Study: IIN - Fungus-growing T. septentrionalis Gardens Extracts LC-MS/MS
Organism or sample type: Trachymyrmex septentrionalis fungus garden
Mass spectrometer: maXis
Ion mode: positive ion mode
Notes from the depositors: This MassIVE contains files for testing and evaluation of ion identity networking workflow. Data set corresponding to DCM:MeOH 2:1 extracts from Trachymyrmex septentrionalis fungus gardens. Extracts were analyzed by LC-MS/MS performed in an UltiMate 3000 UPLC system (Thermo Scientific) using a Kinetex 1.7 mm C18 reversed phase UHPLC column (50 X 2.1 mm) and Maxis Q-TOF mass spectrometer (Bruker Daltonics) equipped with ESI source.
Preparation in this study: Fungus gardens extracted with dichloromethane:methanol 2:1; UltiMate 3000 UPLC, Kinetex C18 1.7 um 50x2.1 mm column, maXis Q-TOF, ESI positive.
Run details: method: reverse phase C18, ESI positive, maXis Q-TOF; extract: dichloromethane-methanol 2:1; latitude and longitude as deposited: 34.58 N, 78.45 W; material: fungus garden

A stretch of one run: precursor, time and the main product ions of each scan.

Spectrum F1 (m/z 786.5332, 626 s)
124.0847 100 / 560.5198 17
782.3387 17 / 608.3527 16
617.4230 15 / 551.3495 15
495.2703 15 / 124.1561 14
217.0101 13 / 258.0069 13
607.3422 13 / 181.9534 12
548.3879 12 / 377.1342 12
184.0780 11 / 194.9975 11
701.4248 11 / 619.4138 11
125.0817 11 / 141.0984 10
602.9611 10 / 743.0377 10
569.2740 10 / 217.1038 10
496.2598 10 / 199.0931 9
423.1198 9 / 499.2192 9

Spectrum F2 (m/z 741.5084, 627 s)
741.5024 100 / 685.4341 20
686.4379 10 / 383.2063 8
681.2703 7 / 704.9784 7
283.0779 7 / 570.3876 6
615.3591 6 / 417.3427 5
499.3077 5 / 99.0594 5
450.3669 5 / 739.2843 5
217.9278 5 / 248.0945 5
183.1194 5 / 232.1360 4
387.2760 4 / 674.0792 4
331.2097 4 / 635.2613 3
687.1528 3 / 708.2991 2

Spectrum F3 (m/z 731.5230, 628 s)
687.4368 100 / 686.4427 60
731.5265 49 / 688.4354 17
563.4694 16 / 688.4742 12
687.1655 11 / 728.9574 10
645.4212 10 / 729.4786 9
407.1006 9 / 685.3331 9
619.9683 9 / 593.2813 9
133.9743 8 / 388.1922 8
212.9469 8 / 325.2156 8
689.4300 7 / 511.1996 7
351.1953 7 / 606.5597 7
664.0203 7 / 559.5121 6
319.2195 6 / 692.9055 6
689.0229 6 / 727.6931 6

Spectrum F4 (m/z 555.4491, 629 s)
415.2958 100 / 553.3356 83
555.4431 58 / 318.2843 48
444.9716 47 / 277.9830 42
321.1470 37 / 355.0741 37
120.9628 35 / 397.2720 34
324.9777 33 / 420.9499 33
232.0361 33 / 195.0018 32
231.0485 32 / 516.0307 31
311.3011 29 / 465.3374 28
516.4605 23 / 391.0544 23
371.1043 22 / 290.9658 22
490.1617 21 / 288.0357 19
285.0168 18

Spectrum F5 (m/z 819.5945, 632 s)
819.5991 100 / 200.0644 20
817.5967 20 / 563.4436 19
685.4387 18 / 175.0329 16
607.4620 15 / 561.4786 15
449.2904 14 / 707.4710 13
579.0259 13 / 519.2611 12
386.9732 12 / 625.4760 12
416.8543 11 / 593.3228 11
816.6074 11 / 106.9636 11
705.4686 10 / 785.5358 10
294.2169 10 / 382.9633 10
652.4572 10 / 265.9586 9
651.4263 9 / 341.0087 9
505.3355 9 / 546.9702 9

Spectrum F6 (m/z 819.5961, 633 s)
817.5770 100 / 819.5914 92
200.9562 18 / 687.0697 16
707.4849 16 / 172.9776 15
672.0551 15 / 319.1319 15
685.4246 15 / 816.0413 14
817.4163 14 / 204.9817 14
237.1547 12 / 530.0115 12
681.9349 12 / 465.2096 11
445.1906 11 / 420.9400 11
763.5303 11 / 816.2071 10
527.3446 9 / 577.4779 9
749.2664 9 / 682.2772 9
708.4947 8 / 533.1918 8
711.9344 7 / 203.0611 7

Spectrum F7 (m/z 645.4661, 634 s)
577.4805 100 / 578.4926 21
579.4929 20 / 308.9864 12
225.0848 12 / 578.4229 11
577.7936 10 / 602.0263 10
645.4664 9 / 335.1721 9
192.0170 8 / 577.2108 8
115.9642 8 / 580.5323 8
192.9936 6 / 564.9668 5
576.3305 5 / 440.8417 5
170.9898 5 / 579.3302 4
643.4503 4 / 487.3246 4
643.3896 4 / 539.4935 3
605.0309 3

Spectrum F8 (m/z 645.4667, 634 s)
577.4802 100 / 578.4894 45
187.0750 8 / 310.3203 7
576.8212 7 / 577.6069 6
507.3080 6 / 577.5799 6
538.9425 6 / 643.4445 6
580.3877 6 / 159.1160 5
119.0812 5 / 642.9280 5
251.0055 5 / 565.0080 5
580.5113 5 / 273.1422 5
579.4727 5 / 642.4545 5
280.9472 4 / 386.9814 4
603.4320 4 / 519.9802 4
443.1942 4 / 580.2173 4
505.2327 4 / 621.0078 4

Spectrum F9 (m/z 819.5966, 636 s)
819.5897 100 / 817.5815 47
707.4616 15 / 708.4836 15
500.1495 14 / 267.1829 14
815.5427 14 / 714.5474 13
494.9423 13 / 219.1772 12
685.4512 12 / 548.3642 12
236.8764 11 / 609.0134 11
707.5011 11 / 798.5130 11
324.1765 11 / 366.3650 10
655.2164 10 / 666.4027 10
359.1849 9 / 774.4943 9
223.1406 9 / 681.2701 9
817.6666 9 / 469.2244 8
669.4377 8 / 735.8973 8

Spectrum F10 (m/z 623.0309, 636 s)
623.0303 100 / 540.0125 99
477.9968 34 / 413.9804 31
558.0190 29 / 455.9884 27
393.9701 27 / 331.9546 19
415.9746 16 / 475.9910 14
289.9444 12 / 337.1169 12
352.0449 11 / 352.9442 9
267.9448 9 / 103.0013 9
546.3638 8 / 206.9626 8
457.0052 8 / 541.0023 8
266.9479 7 / 352.0162 7
228.9747 7 / 333.9599 7
400.9659 7 / 212.9152 7
232.9747 6 / 330.0003 6

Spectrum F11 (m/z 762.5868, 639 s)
762.5917 100 / 494.3620 32
492.3275 23 / 364.2089 22
606.4945 22 / 651.5106 20
759.5608 16 / 686.2081 16
550.6523 15 / 495.3456 14
383.0031 14 / 494.3308 14
217.1179 13 / 761.0427 13
346.2880 13 / 381.2162 13
678.4977 13 / 101.0554 12
101.0700 12 / 308.1816 12
692.9805 12 / 117.9590 12
165.1403 12 / 260.1053 12
414.8857 12 / 700.0271 12
449.3466 11 / 599.4266 11

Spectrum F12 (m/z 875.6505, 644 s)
875.6585 100 / 873.5948 16
873.0673 14 / 298.2244 14
872.5814 12 / 670.4150 11
301.0062 11 / 859.5965 10
872.0964 10 / 284.9277 9
341.0123 9 / 737.9832 8
173.0751 8 / 656.2193 8
815.0242 8 / 184.9027 8
437.3381 7 / 742.3630 7
226.9465 7 / 135.9019 6
862.8191 6 / 134.9750 5
755.0574 5 / 794.6630 5
870.0859 5 / 831.6431 4

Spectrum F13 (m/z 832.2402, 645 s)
355.0697 100 / 299.0616 96
281.0470 75 / 221.0787 49
207.0335 38 / 225.0391 37
356.0669 37 / 503.1050 35
359.0317 34 / 357.0653 34
415.0367 34 / 239.0984 32
301.0608 30 / 429.0857 30
149.0420 30 / 419.0018 30
285.0063 27 / 229.0230 23
829.5596 22 / 300.0584 20
355.1104 20 / 431.0794 19
478.2537 19 / 168.0577 19
147.0547 17 / 267.0977 17
140.0776 17 / 343.0092 17

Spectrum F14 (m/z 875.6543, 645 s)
875.6482 100 / 873.0764 17
872.1879 14 / 325.0177 13
149.1260 12 / 680.6148 11
204.0450 11 / 382.9649 10
815.0833 10 / 473.0923 10
843.6013 10 / 308.2570 10
178.0258 9 / 653.0024 9
423.1248 9 / 872.6417 9
667.0559 9 / 874.0783 8
315.1846 8 / 355.0656 8
261.1057 7 / 358.9522 7
709.6245 7 / 873.6245 7
695.0322 7 / 428.0159 6
873.0114 6 / 346.0305 5

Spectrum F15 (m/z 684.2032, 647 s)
359.0287 100 / 355.0672 95
429.0887 85 / 341.0193 84
221.0834 82 / 342.0147 76
285.0073 58 / 356.0696 54
239.0925 52 / 430.0907 41
149.0421 38 / 299.0648 32
361.0355 32 / 400.9832 30
225.0514 29 / 207.0316 27
431.0919 25 / 167.0621 24
681.2444 24 / 360.0278 22
281.0518 22 / 357.0749 20
295.1064 20 / 420.0093 19
286.0018 18 / 444.2820 17
147.0630 17 / 245.0670 16

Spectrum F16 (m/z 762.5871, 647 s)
762.5955 100 / 650.4689 70
651.4631 40 / 538.3355 33
760.5579 28 / 101.0716 26
380.2098 23 / 372.2528 15
184.1003 14 / 306.1304 14
594.3590 12 / 352.1352 12
408.2017 12 / 362.1908 11
115.0692 11 / 316.1898 10
604.4380 10 / 706.5140 10
539.2815 10 / 744.8502 10
463.0610 10 / 756.0164 10
652.4459 10 / 259.2462 9
474.3292 9 / 652.4843 9
658.6933 9 / 688.5302 9

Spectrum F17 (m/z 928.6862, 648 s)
928.6881 100 / 871.6685 19
225.0619 17 / 160.9107 17
762.4337 16 / 312.9569 16
379.2792 16 / 814.5601 16
316.1565 15 / 362.1548 15
361.1610 14 / 926.6440 13
800.5415 13 / 466.8323 12
585.2242 12 / 816.5668 12
363.2768 11 / 867.6337 11
539.9587 11 / 265.9661 11
924.6533 11 / 926.5756 10
859.6047 10 / 872.6602 10
910.0112 10 / 368.9516 9
689.0547 8 / 551.0249 8

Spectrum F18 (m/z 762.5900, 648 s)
762.5824 100 / 650.4655 28
760.5617 19 / 401.2741 10
492.3254 10 / 759.1306 9
418.2251 7 / 362.1973 7
494.3429 7 / 495.3410 7
557.0917 6 / 463.2359 6
324.1486 6 / 475.3283 6
604.4693 6 / 247.1868 6
651.4601 6 / 707.5240 6
101.0654 6 / 488.3694 6
606.4689 6 / 198.9684 5
761.0856 5 / 278.1357 5
474.3116 5 / 397.0257 5
528.1315 5 / 392.2887 5

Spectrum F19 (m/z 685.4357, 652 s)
355.0708 100 / 347.1576 97
239.0847 96 / 342.0120 89
629.4126 88 / 617.0410 88
149.0446 86 / 338.0850 86
302.9581 79 / 511.4128 79
190.0428 69 / 396.3656 67
683.6365 66 / 191.0601 65
238.9206 65 / 359.2015 64
406.0855 64 / 359.0160 63
195.0177 62 / 369.3037 62
388.3224 62 / 618.5045 62
518.9706 61 / 619.9783 61
683.5375 61 / 121.9510 58
245.1097 57 / 518.1758 57

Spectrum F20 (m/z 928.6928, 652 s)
928.6829 100 / 926.6890 19
362.1642 19 / 421.1852 16
711.5400 15 / 498.0339 15
226.0441 14 / 348.1118 13
96.9238 13 / 323.1172 12
233.1342 11 / 844.6141 11
235.1127 10 / 391.0019 10
819.9860 10 / 594.9966 10
746.9835 10 / 866.6921 10
259.0944 10 / 362.0427 9
709.4687 9 / 886.9775 9
200.0019 8 / 404.9737 8
559.0008 8 / 872.6886 8
688.8706 8 / 776.2299 8

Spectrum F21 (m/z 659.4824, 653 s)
591.4941 100 / 592.4988 35
594.4969 13 / 129.9865 11
435.1275 9 / 656.9042 8
176.0512 8 / 593.5045 8
511.1684 7 / 577.4722 7
657.4424 7 / 374.2747 6
656.2238 6 / 487.3016 6
260.0369 6 / 181.0206 5
422.2579 5 / 287.2020 5
328.1811 5 / 421.2406 5
595.9977 5 / 589.4848 5
162.0269 4 / 657.6227 4
557.2107 4 / 581.9329 4
317.0816 4 / 595.0299 3

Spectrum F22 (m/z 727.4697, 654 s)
591.4980 100 / 592.4947 46
727.4716 35 / 685.4335 25
593.5039 14 / 725.4083 13
523.0674 11 / 123.0415 11
676.4521 9 / 686.3636 9
412.9733 9 / 114.0363 8
256.9373 8 / 725.7614 8
631.0044 7 / 320.8662 7
259.2427 7 / 655.9512 7
725.5053 6 / 684.0046 6
441.2350 6 / 686.4376 5
451.9482 5 / 661.0298 5
684.9978 5 / 377.0243 4
724.4194 4 / 593.0465 4

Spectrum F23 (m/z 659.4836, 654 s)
591.4957 100 / 592.5080 26
593.5054 16 / 186.9940 6
247.0854 6 / 202.0783 5
348.2900 5 / 592.9836 5
251.1039 5 / 246.1370 5
195.9900 4 / 207.0251 4
591.3592 4 / 330.1823 4
639.5472 4 / 557.1468 4
439.1820 4 / 657.4413 3
624.6456 3 / 326.1713 3
437.2067 3 / 465.0535 3
454.2578 3 / 615.3303 3
570.2713 2

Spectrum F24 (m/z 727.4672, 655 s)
591.4932 100 / 685.4385 60
592.4867 38 / 686.4332 32
167.9910 25 / 454.9630 25
217.1023 22 / 727.4721 22
544.2991 21 / 724.8182 21
189.0527 18 / 682.9841 18
375.2606 16 / 350.1952 15
663.6511 15 / 592.6371 15
387.2776 14 / 398.2823 14
158.9727 13 / 423.1170 13
389.2654 12 / 686.3350 12
595.0101 12 / 687.5034 11
593.5029 11 / 426.0583 10
311.9224 10 / 647.9787 10

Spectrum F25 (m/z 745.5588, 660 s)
745.5532 100 / 633.4349 32
521.3163 8 / 122.0122 6
634.4341 6 / 361.0003 4
636.4016 4 / 241.0756 4
158.9795 4 / 204.9874 4
255.0917 4 / 427.1152 4
280.0081 4 / 706.9969 3
577.9979 3 / 676.4443 3
703.2529 3 / 151.0688 3
620.0172 3 / 636.3575 3
743.5000 3 / 400.1453 3
634.4916 3 / 724.9975 3
589.4792 2 / 441.1994 2
704.1409 2 / 487.0969 2

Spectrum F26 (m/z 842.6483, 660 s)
842.6473 100 / 477.3195 16
840.6022 13 / 138.9945 11
538.2686 9 / 205.0137 9
744.5032 9 / 571.0189 8
618.3870 8 / 733.5276 8
801.3384 8 / 730.5345 8
249.9413 7 / 728.4902 7
627.4277 7 / 450.3255 7
513.0038 7 / 584.9946 7
266.9815 7 / 542.3054 7
805.0322 7 / 362.9280 6
306.2222 6 / 774.0719 6
510.9782 6 / 312.9283 6
497.1007 6 / 564.4169 6

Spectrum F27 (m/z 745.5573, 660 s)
745.5624 100 / 633.4346 40
634.4443 15 / 743.5245 9
521.3044 7 / 522.3038 7
635.4598 4 / 743.5697 4
743.6275 3 / 175.0381 3
371.1422 3 / 608.9905 3
280.8899 3 / 706.9863 3
523.3250 3 / 591.2846 3
129.9832 3 / 226.9606 3
158.9621 3 / 161.0123 3
404.9684 2 / 428.9361 2
496.9969 2 / 366.1956 2
471.1454 2 / 512.7810 2
396.0594 2 / 535.0067 2

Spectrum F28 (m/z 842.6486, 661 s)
842.6520 100 / 840.6494 15
730.5191 12 / 785.5946 8
561.3484 7 / 840.1127 7
705.8248 7 / 731.5664 7
618.4083 6 / 438.9352 6
839.5609 5 / 773.1812 5
222.0499 5 / 250.9298 5
156.9997 4 / 504.2194 4
626.9960 4 / 729.5088 4
418.9901 4 / 734.5068 4
194.9273 4 / 707.1765 4
319.1149 3 / 604.4125 3
729.4547 3 / 840.8176 3
737.8652 3 / 709.1852 3

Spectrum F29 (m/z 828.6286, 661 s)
828.6296 100 / 391.2789 74
349.2357 33 / 207.1327 27
194.1301 20 / 168.1157 17
459.1122 15 / 771.5871 13
516.3420 12 / 726.9547 12
586.3724 12 / 321.2039 12
423.1330 11 / 658.0001 11
746.5585 11 / 721.4688 11
605.2475 10 / 342.1706 10
722.0692 10 / 475.0005 10
350.2389 10 / 267.1522 9
708.4639 9 / 381.0117 9
392.2743 9 / 162.9946 8
685.9360 8 / 466.2656 8

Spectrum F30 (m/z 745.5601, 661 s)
745.5587 100 / 633.4391 28
521.3108 13 / 634.4345 9
635.4374 7 / 409.1737 7
743.5369 5 / 158.9663 4
743.6047 4 / 364.3202 3
674.4986 3 / 263.2330 3
725.4908 3 / 659.9835 3
119.9437 3 / 151.0155 3
258.0791 3 / 523.3350 3
253.0597 3 / 466.2645 3
659.2632 3 / 175.0330 3
313.2180 3 / 389.2912 3
310.9695 3 / 636.4509 3
372.0176 2 / 660.9645 2

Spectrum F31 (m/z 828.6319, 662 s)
391.2780 100 / 828.6270 74
575.4255 27 / 392.2831 15
194.1263 15 / 467.3107 13
131.0909 12 / 322.1926 11
118.0730 11 / 687.5191 10
705.4920 9 / 576.4443 9
336.0044 9 / 415.9709 8
279.1534 7 / 278.1306 7
125.0577 7 / 725.3226 7
747.3161 7 / 207.1307 7
610.4850 7 / 591.4930 7
349.2381 7 / 681.2476 7
138.1106 6 / 449.4196 6
623.0537 6 / 305.0448 6

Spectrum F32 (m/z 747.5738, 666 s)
747.5801 100 / 635.4543 23
745.5663 16 / 634.4394 6
523.3327 6 / 633.4431 4
636.4625 4 / 745.4932 3
115.9682 3 / 327.2334 2
681.2709 2 / 162.9960 2
521.3014 2 / 297.2724 2
409.1725 2 / 590.4395 2
156.9818 2 / 477.3298 2
591.4169 2 / 464.1387 2
258.1236 2 / 715.2670 2
191.1221 2 / 370.0598 1
407.0704 1 / 744.5384 1
300.0700 1 / 406.9592 1

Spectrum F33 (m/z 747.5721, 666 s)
747.5698 100 / 635.4463 16
745.5555 9 / 636.4534 8
633.4377 5 / 523.3212 5
505.3220 3 / 634.4531 3
158.9598 1 / 745.3768 1
487.3237 1 / 195.0608 1
357.0824 1 / 226.9561 1
676.9573 1 / 743.3785 1
327.2242 1 / 637.4636 1
421.1795 1 / 474.9506 1
636.3073 1 / 295.0865 1
193.1669 1 / 219.0091 1
636.4042 1 / 506.3204 1
725.4564 1 / 336.9748 1

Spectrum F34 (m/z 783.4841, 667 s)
501.2807 100 / 322.9630 77
159.9625 70 / 423.2522 67
645.4279 64 / 511.0023 58
379.0314 57 / 310.9394 52
781.5032 52 / 269.9993 47
591.4128 47 / 745.3995 45
222.9964 45 / 319.2495 45
544.9855 45 / 744.4373 45
304.1322 43 / 611.4541 43
739.1920 43 / 780.4169 41
411.0104 40 / 258.9508 39
674.0043 39 / 362.2238 36
781.1502 35 / 741.0129 34
604.9917 29 / 779.3491 29

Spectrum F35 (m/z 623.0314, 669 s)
623.0311 100 / 540.0002 70
476.0023 20 / 477.9788 20
455.9872 18 / 393.9680 15
558.0309 13 / 290.9259 13
415.9726 11 / 558.0088 11
413.9797 10 / 229.9277 10
268.9837 10 / 351.9550 10
583.4868 8 / 329.9535 8
288.9965 8 / 303.9715 8
326.0275 8 / 145.0121 8
245.9341 8 / 267.9384 8
395.9746 7 / 386.9762 7
519.3003 7 / 217.0451 7
401.2141 7 / 414.9582 7

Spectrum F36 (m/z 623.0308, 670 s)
623.0320 100 / 540.0078 74
477.9836 21 / 455.9960 16
476.9908 15 / 475.9897 14
558.0316 13 / 415.9685 12
413.9674 10 / 416.9716 10
287.9445 9 / 459.2779 9
331.9529 9 / 393.9858 9
602.0170 9 / 373.9676 9
224.9555 9 / 541.0230 8
487.4908 8 / 493.9815 8
331.9787 7 / 374.9068 7
337.9540 7 / 374.9704 7
458.0091 7 / 135.0756 7
395.0118 7 / 381.0504 6

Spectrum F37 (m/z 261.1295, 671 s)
261.1277 100 / 168.0768 20
107.0569 14 / 145.1009 11
185.0360 9 / 232.1802 8
137.0771 7 / 180.0490 5

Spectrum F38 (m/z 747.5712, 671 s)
747.5695 100 / 745.5584 48
633.4340 15 / 635.4446 7
634.4401 7 / 319.1283 5
705.8087 5 / 521.3101 4
523.3288 4 / 111.0799 4
633.6116 4 / 636.4503 4
303.0683 4 / 705.6343 3
431.0796 3 / 589.0256 3
659.2605 3 / 744.8171 3
745.6633 3 / 418.9815 3
619.3561 3 / 384.3158 3
407.1665 3 / 583.0089 2
613.8497 2 / 482.0457 2
636.5497 2 / 746.0034 2

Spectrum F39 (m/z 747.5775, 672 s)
747.5670 100 / 745.5525 46
635.4366 21 / 633.4265 16
634.4395 8 / 636.4392 8
637.4355 5 / 636.4825 4
521.3041 3 / 681.2508 3
705.8230 3 / 681.0223 3
314.2145 3 / 297.0820 3
459.3710 3 / 566.9794 3
745.0426 3 / 124.9377 3
637.4691 3 / 164.0212 3
744.9514 3 / 659.2632 2
523.1917 2 / 409.1769 2
524.3241 2 / 515.9354 2
251.0249 2 / 619.7751 2

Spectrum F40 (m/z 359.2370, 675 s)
359.2393 100 / 127.0220 18
202.0273 18 / 271.1407 14
145.0751 14 / 185.0144 14
175.1343 11 / 259.2029 7
144.0167 4

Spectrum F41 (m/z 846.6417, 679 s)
846.6434 100 / 844.0441 20
734.5164 14 / 177.0475 13
225.0450 13 / 239.9677 13
822.2183 11 / 844.6520 11
845.0675 11 / 735.5425 10
844.5344 10 / 224.9441 10
306.8885 10 / 493.2205 9
763.9979 9 / 356.9743 9
267.2644 9 / 566.8693 8
226.9497 8 / 387.1487 8
500.9120 8 / 761.5341 8
800.9870 8 / 241.0832 8
421.0114 8 / 559.9968 8
263.0878 7 / 376.6902 7

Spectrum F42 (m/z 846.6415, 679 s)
846.6481 100 / 843.5489 19
604.4452 18 / 198.9754 16
706.1625 15 / 735.5165 14
314.9881 12 / 347.9942 12
604.4791 12 / 734.5349 12
571.1926 11 / 711.0123 11
408.1884 10 / 191.0540 10
735.4253 10 / 842.1892 10
842.6509 10 / 476.9225 9
605.4433 9 / 281.0815 8
578.9680 8 / 587.2098 8
584.2883 8 / 704.8890 8
264.8886 7 / 270.0798 7
708.4736 7 / 216.9182 7

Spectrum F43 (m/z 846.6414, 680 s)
846.6451 100 / 209.0217 18
407.0769 14 / 605.4955 14
289.0242 13 / 779.1444 13
843.5644 13 / 844.6559 12
315.1476 11 / 741.0325 11
843.6045 11 / 308.0078 11
822.5676 10 / 776.5400 10
821.5242 10 / 844.0433 9
306.8966 9 / 715.2538 9
805.9777 9 / 844.6907 8
439.8689 8 / 454.9516 8
447.2708 8 / 779.9645 8
843.6705 7 / 310.9087 7
488.9711 7 / 805.0222 6

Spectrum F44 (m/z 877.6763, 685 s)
877.6700 100 / 873.6578 32
548.0065 24 / 179.0161 24
876.1434 23 / 395.9608 22
529.0376 21 / 470.0824 21
588.3801 20 / 341.2928 20
515.0660 20 / 602.0800 19
735.0820 19 / 873.5782 19
624.9738 17 / 637.3422 17
711.0093 17 / 441.0696 17
816.6978 17 / 512.1599 17
739.4393 17 / 673.5665 17
844.5674 16 / 217.1023 16
562.3790 15 / 807.6702 15
839.6063 15 / 789.4504 14

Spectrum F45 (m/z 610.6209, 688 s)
282.2778 100 / 310.3068 35
311.3131 23 / 283.2880 19
299.3054 17 / 566.5768 17
284.2888 15 / 300.3094 14
327.3398 14 / 163.0020 10
608.7548 10 / 548.5476 10
526.3242 8 / 281.0517 7
121.9549 7 / 432.1983 7
281.2925 7 / 610.6139 7
299.2669 7 / 305.2477 7
608.6118 7 / 547.5534 6
565.5573 6 / 568.8467 6
407.2738 6 / 608.6460 6
478.0074 6 / 300.8830 6

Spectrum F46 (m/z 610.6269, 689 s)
282.2775 100 / 310.3138 35
309.3223 32 / 311.3127 20
565.5674 18 / 327.3361 17
300.3090 17 / 281.2974 17
299.3008 15 / 283.2791 14
570.9730 13 / 308.3047 10
158.0389 10 / 328.3450 9
248.9916 9 / 281.8397 9
609.0851 9 / 132.9848 9
566.5635 8 / 562.2663 7
325.0292 7 / 477.0133 6
500.3579 6 / 265.2603 6
524.2308 6 / 572.9734 6
174.0171 6 / 451.3205 6

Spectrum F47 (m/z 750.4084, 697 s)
709.3748 100 / 711.3749 47
710.3760 37 / 712.3823 10
421.1806 5 / 725.5323 5
451.2616 5 / 746.1962 5
681.2961 4 / 613.0081 4
747.5573 4 / 582.9634 3
586.3823 3 / 711.6854 3
613.2526 3 / 707.7662 3
710.3128 3 / 725.4830 3
344.2161 3 / 643.9352 3
314.9537 3 / 383.1221 3
454.2297 3 / 158.9593 2
511.1613 2 / 653.3918 2
708.8029 2 / 710.6801 2

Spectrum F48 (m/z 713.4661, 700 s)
713.4686 100 / 556.9356 19
219.2050 18 / 267.0901 18
172.0336 17 / 154.9670 17
379.1282 15 / 395.1745 15
577.1191 15 / 230.9912 15
190.9602 14 / 193.9522 14
467.1020 13 / 197.0266 13
287.1895 13 / 574.3915 13
704.3773 12 / 433.0314 12
643.5947 12 / 119.9446 12
129.0028 12 / 506.9244 12
688.3389 12 / 243.9789 11
642.3079 11 / 625.5820 11
191.0267 11 / 394.1724 11

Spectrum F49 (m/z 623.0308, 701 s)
540.0002 100 / 623.0351 71
477.9897 30 / 558.0245 26
393.9726 25 / 269.9370 17
455.9822 14 / 475.9869 13
478.0244 11 / 351.9518 11
331.9455 10 / 413.9706 10
415.9649 9 / 478.9868 9
353.9605 9 / 620.3777 9
541.0150 8 / 329.9581 8
280.1205 8 / 433.9720 8
250.9236 8 / 560.0314 7
126.0150 7 / 434.9769 7
538.0131 7 / 269.9123 6
145.9972 6 / 208.9375 6

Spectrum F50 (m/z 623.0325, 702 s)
540.0071 100 / 623.0272 95
558.0148 55 / 393.9672 41
455.9755 38 / 541.0173 38
477.9908 36 / 413.9775 31
475.9960 24 / 291.9128 23
457.9897 19 / 499.0813 18
540.9536 18 / 299.1278 18
478.9925 17 / 271.9329 17
137.0209 15 / 329.9612 14
415.9821 14 / 332.9550 13
158.9633 13 / 353.9065 12
353.9995 12 / 175.0306 12
477.9225 12 / 309.9488 12
194.9023 12 / 333.9611 12

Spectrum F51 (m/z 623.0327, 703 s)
540.0066 100 / 623.0240 70
477.9878 44 / 621.4336 22
289.9419 17 / 393.9706 17
167.0681 13 / 541.0051 12
559.0011 12 / 475.9993 12
279.1390 11 / 115.9619 11
455.9725 11 / 226.9528 11
226.9795 10 / 553.1550 10
476.1524 10 / 119.9499 10
539.9399 10 / 415.9691 10
217.0730 9 / 285.9427 9
346.0220 9 / 558.0104 9
621.1898 8 / 456.0219 8
621.3723 8 / 559.0496 8
